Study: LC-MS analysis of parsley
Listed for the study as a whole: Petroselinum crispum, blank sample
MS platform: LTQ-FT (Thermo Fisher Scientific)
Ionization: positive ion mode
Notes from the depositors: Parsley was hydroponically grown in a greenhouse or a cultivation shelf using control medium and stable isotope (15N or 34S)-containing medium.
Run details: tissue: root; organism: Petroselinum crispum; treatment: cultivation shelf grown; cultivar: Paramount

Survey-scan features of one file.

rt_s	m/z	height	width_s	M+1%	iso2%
5789	691.0609	3.8e4	16	-	-
5789	552.8529	3.6e4	34	-	-
5793	485.3414	2.9e4	18	39	-
5799	614.2665	4.1e4	10	-	-
5799	552.8422	3.8e4	14	-	-
5807	552.8595	4.5e4	22	-	-
5809	691.0677	4.4e4	18	-	-
5814	691.0783	4.3e4	25	-	-
5816	378.2426	6.7e4	21	29	-
5816	614.2817	4.9e4	14	-	-
5820	684.2033	3.8e4	42	48	41
5822	614.3056	5.2e4	14	-	-
5824	552.8767	4.1e4	14	-	-
5826	691.0912	4.3e4	12	-	-
5826	667.6069	3.5e4	22	16	-
5826	951.8428	3.1e4	22	69	-
5828	778.4098	4.6e4	20	59	-
5828	643.5878	3.4e4	47	54	-
5834	601.4003	6.3e4	30	42	-
5834	691.1050	3.8e4	12	-	-
5836	555.4198	1.1e5	13	39	10
5836	614.2897	5.5e4	11	-	-
5838	808.4207	9.5e4	23	51	12
5838	614.2833	4.5e4	19	-	-
5841	552.8841	3.8e4	31	-	-
5845	691.1017	4.6e4	18	-	-
5847	531.3833	1.3e5	18	39	-
5847	614.3143	5.7e4	18	-	-
5847	471.3621	5.5e4	16	-	-
5847	552.8886	5.0e4	24	-	-
5847	817.5766	4.9e4	14	63	-
5847	389.2474	4.8e4	22	41	-
5847	572.4097	4.0e4	16	44	-
5847	502.6264	3.2e4	31	-	-
5847	591.4045	2.9e4	16	40	-
5847	775.5654	2.9e4	12	46	-
5849	877.5980	1.0e5	14	58	22
5849	632.4313	6.6e4	18	42	15
5849	614.3007	5.0e4	14	-	-
5849	944.7167	4.6e4	18	72	18
5849	691.0821	3.8e4	8	-	-
5849	489.3727	3.7e4	16	41	-
5853	502.6197	3.1e4	20	-	-
5855	614.3212	4.0e4	14	-	-
5857	552.9073	4.3e4	10	-	-
5859	691.1075	3.5e4	18	-	-
5863	614.3289	4.8e4	12	-	-
5863	552.8980	4.0e4	12	-	-
5863	691.1179	3.8e4	10	-	-
5865	679.4321	3.1e4	30	-	-
5869	327.2713	9.2e4	51	22	-
5871	691.0977	3.5e4	16	-	-
5873	614.2920	4.4e4	10	-	-
5873	552.8653	3.9e4	10	-	-
5873	691.0762	3.7e4	12	-	-
5875	803.3854	3.1e4	18	46	-
5879	275.1641	3.8e4	25	25	-
5881	691.0926	3.4e4	19	-	-
5883	614.3355	3.3e4	12	-	-
5883	552.9043	3.0e4	10	-	-
5887	614.3027	4.2e4	51	-	-
5891	691.0835	3.5e4	23	-	-
5904	600.4178	5.6e4	18	42	12
5906	614.3207	3.4e4	24	-	-
5906	552.8906	2.9e4	26	-	-
5908	527.1834	5.7e4	18	26	-
5908	506.2539	3.3e4	16	38	-
5910	489.2273	7.8e4	20	40	-
5910	691.0933	3.8e4	28	-	-
5914	282.2790	3.1e4	10	23	-
5922	677.3802	3.0e4	17	43	-
5928	614.2872	4.3e4	6	-	-
5936	610.1845	1.2e5	97	39	29
5942	614.3179	4.6e4	10	-	-
5942	552.8888	3.8e4	12	-	-
5942	691.1056	3.7e4	20	-	-
5952	614.2777	3.3e4	12	-	-
5954	569.3586	3.8e4	21	32	-
5956	552.8736	5.4e4	37	-	-
5962	552.8494	5.9e4	7	-	-
5962	691.0565	5.2e4	5	-	-
5962	1286.1689	4.4e4	33	-	-
5962	502.5923	3.7e4	7	-	-
5962	656.5435	3.4e4	11	51	-
5962	394.8959	3.2e4	5	-	-
5962	344.2582	3.1e4	15	36	-
5963	369.1696	5.0e4	17	34	-
5965	952.8446	7.0e4	30	-	-
5965	502.6044	5.0e4	24	-	-
5965	442.3346	4.4e4	28	-	-
5967	614.2944	9.2e4	26	-	-
5967	691.0787	8.1e4	12	-	-
5967	552.8666	8.1e4	10	-	-
5967	600.4126	5.0e4	22	32	-
5967	394.9062	4.1e4	22	-	-
5967	1287.1721	4.0e4	39	-	-
5967	328.2843	2.9e4	14	-	-
5969	562.9524	8.0e4	39	-	-
5969	748.6433	5.2e4	43	-	-
5969	233.0445	4.6e4	13	-	-
5969	966.1210	3.3e4	39	-	-
5969	519.5871	3.3e4	37	-	-
5969	368.5788	3.0e4	13	-	-
5970	869.7601	1.1e5	24	63	20
5970	552.8588	1.1e5	19	-	-
5970	644.5912	9.4e4	26	24	-
5970	614.2797	9.1e4	10	-	-
5970	937.8627	8.9e4	26	86	-
5970	962.2450	8.5e4	35	-	-
5970	843.0970	7.4e4	43	-	-
5970	967.4202	7.1e4	35	-	-
5970	562.0729	6.9e4	41	-	-
5970	614.7406	6.6e4	39	-	-
5970	959.6779	6.0e4	37	-	-
5970	612.6467	5.5e4	37	-	-
5970	518.4637	5.4e4	45	-	-
5970	789.7912	5.2e4	27	-	-
5970	846.0715	3.9e4	33	-	-
5970	921.4172	3.5e4	35	-	-
5970	681.4548	3.1e4	13	45	-
5972	824.6736	1.4e5	17	54	20
5972	641.5084	1.2e5	17	55	15
5972	599.4095	1.1e5	31	-	-
5972	964.8257	9.4e4	41	-	-
5972	327.2713	8.7e4	19	22	-
5972	502.5983	6.8e4	5	-	-
5972	394.9015	6.3e4	13	-	-
5972	677.0223	6.0e4	37	-	-
5972	675.7505	5.3e4	41	-	-
5972	1122.3595	4.9e4	35	-	-
5972	1095.9329	4.8e4	17	83	31
5972	1105.6949	4.7e4	33	-	-
5972	757.5749	4.6e4	10	-	-
5972	425.2791	4.5e4	15	-	-
5972	372.3290	4.3e4	15	-	-
5972	368.5744	4.1e4	15	-	-
5972	460.7157	4.0e4	15	-	-
5972	679.5239	3.8e4	15	58	-
5972	668.5982	3.4e4	26	-	-
5972	697.5104	3.4e4	17	43	-
5972	482.1016	3.3e4	34	-	-
5972	479.8508	3.1e4	41	-	-
5973	282.2790	1.2e5	19	25	-
5973	614.3025	1.1e5	21	-	-
5973	519.2120	9.6e4	41	-	-
5973	517.7176	9.4e4	43	-	-
5973	552.8793	9.0e4	8	-	-
5973	516.9736	7.5e4	39	-	-
5973	1124.1131	6.5e4	35	-	-
5973	1120.6113	6.2e4	37	-	-
5973	502.6184	5.8e4	7	-	-
5973	560.3219	5.4e4	39	-	-
5973	1127.6370	5.4e4	35	-	-
5973	616.5121	5.0e4	22	-	-
5973	682.5348	4.9e4	13	56	-
5973	923.7071	4.8e4	13	60	-
5973	394.9155	4.8e4	6	-	-
5973	610.5670	4.5e4	41	-	-
5973	563.8348	4.4e4	43	-	-
5973	756.5714	4.3e4	17	-	-
5973	1027.8309	4.1e4	13	62	-
5973	941.7178	4.1e4	13	62	-
5973	1125.8720	3.9e4	37	-	-
5973	483.7222	3.8e4	39	-	-
5973	518.0904	3.8e4	41	47	-
5973	520.7151	3.5e4	37	-	-
5973	666.5816	3.5e4	26	-	-
5973	425.2939	3.2e4	15	-	-
5973	516.2318	3.0e4	34	-	-
5973	483.0727	3.0e4	39	-	-
5973	671.9639	2.9e4	37	-	-
5973	1353.9972	2.9e4	30	-	-
5975	614.3120	8.2e4	10	-	-
5975	1009.8198	7.3e4	17	70	29
5975	750.2047	6.9e4	41	-	-
5975	747.0886	5.9e4	43	-	-
5975	494.3782	5.6e4	17	49	-
5975	286.2164	5.1e4	15	-	-
5975	847.0676	4.1e4	41	-	-
5975	839.1636	3.9e4	37	-	-
5975	537.5353	3.2e4	27	-	-
5975	1348.9159	3.1e4	24	-	-
5975	1343.8801	3.0e4	24	-	-
5977	455.2792	5.8e4	22	-	-
5977	561.1960	5.7e4	41	-	-
5977	673.2214	5.6e4	39	-	-
5977	668.6099	5.2e4	26	-	-
5977	481.1344	5.1e4	41	-	-
5977	801.6577	4.3e4	17	60	-
5977	1382.0975	4.3e4	51	-	-
5977	518.8377	3.9e4	43	-	-
5977	480.4918	3.1e4	41	-	-
5977	845.0775	3.0e4	40	-	-
5978	951.8419	1.0e5	30	-	-
5978	552.8695	7.5e4	26	-	-
5978	502.6098	5.0e4	13	-	-
5978	653.5718	5.0e4	28	41	-
5978	657.5669	4.8e4	30	-	-
5978	394.9100	4.4e4	24	-	-
5978	613.6916	3.8e4	41	-	-
